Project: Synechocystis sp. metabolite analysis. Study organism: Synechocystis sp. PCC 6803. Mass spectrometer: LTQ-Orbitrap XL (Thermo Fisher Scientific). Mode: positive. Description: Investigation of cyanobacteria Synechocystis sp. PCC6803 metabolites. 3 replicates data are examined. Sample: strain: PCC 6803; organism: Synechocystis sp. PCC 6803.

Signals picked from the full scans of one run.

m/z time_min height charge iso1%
810.9905 0.15 5.2e4 - -
1912.1051 0.30 9.3e4 - -
1620.4916 0.30 8.7e4 - -
310.0065 0.30 8.2e4 - -
810.4739 0.30 5.4e4 - -
826.4087 0.30 3.7e4 - -
456.2387 0.30 3.5e4 - -
921.1612 0.30 3.5e4 - -
609.2378 0.30 3.4e4 - -
1912.6043 0.41 5.6e4 - -
810.3372 0.45 4.3e4 - -
810.3595 0.48 5.8e4 - -
609.3314 0.56 3.3e4 - -
810.3643 0.76 4.7e4 2 104
810.3882 0.80 1.5e5 - -
415.9493 0.80 9.9e4 - -
839.4269 0.80 8.4e4 1 24
1196.9227 0.80 5.6e4 - -
1123.6340 0.80 4.3e4 - -
820.1518 0.83 6.5e4 - -
847.3762 0.83 5.9e4 - -
810.5158 0.83 5.9e4 - -
456.8790 0.83 5.8e4 - -
309.9896 0.83 5.6e4 - -
1257.5352 0.83 3.9e4 - -
554.9259 0.83 3.9e4 - -
870.3879 0.83 3.9e4 - -
1129.6084 0.83 3.4e4 - -
811.0003 0.94 4.0e4 - -
609.2457 0.94 3.8e4 - -
1911.6032 0.94 3.4e4 - -
810.3434 0.98 6.2e4 - -
411.1918 1.02 6.5e4 - -
817.4220 1.02 3.6e4 - -
1123.6213 1.10 4.6e4 - -
420.9406 1.13 6.9e4 - -
563.3393 1.13 6.9e4 - -
235.1756 1.13 3.6e4 - -
810.8792 1.35 1.4e5 2 72
609.3023 1.35 1.2e5 - -
